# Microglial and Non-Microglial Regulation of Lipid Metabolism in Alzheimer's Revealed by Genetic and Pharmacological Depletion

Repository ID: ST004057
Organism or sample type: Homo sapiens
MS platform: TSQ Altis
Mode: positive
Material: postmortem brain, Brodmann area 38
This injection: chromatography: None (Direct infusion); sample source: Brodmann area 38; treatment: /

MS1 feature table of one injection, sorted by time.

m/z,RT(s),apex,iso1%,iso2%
544.7,3,1.4e5,-,-
753.3,4,1.2e5,-,-
705.8,7,1.3e5,-,-
699.7,7,1.2e5,-,-
720.1,7,8.2e4,-,-
613.9,7,3.3e5,-,-
617.0,7,1.4e5,-,-
565.8,7,1.1e5,-,-
686.0,7,9.9e4,-,-
553.7,7,9.3e4,-,-
521.3,8,1.6e5,-,-
798.0,8,7.1e4,-,-
573.0,9,2.5e5,-,-
553.0,9,1.3e5,-,-
725.6,9,9.1e4,-,-
712.0,9,8.0e4,-,-
798.8,9,5.9e4,-,-
498.7,10,3.3e5,-,-
623.1,10,1.8e5,-,-
618.1,10,1.4e5,-,-
685.1,10,1.1e5,-,-
613.1,10,3.1e5,-,-
486.2,10,2.8e5,-,-
593.8,10,1.1e5,-,-
800.0,10,8.2e4,-,-
690.4,11,5.1e5,-,-
572.2,11,3.1e5,-,-
665.1,12,1.4e5,-,-
577.7,13,1.8e6,-,-
570.1,13,3.4e5,-,-
666.6,13,1.3e5,-,-
847.2,13,1.1e5,-,-
537.9,13,7.0e4,-,-
534.7,14,9.0e5,-,-
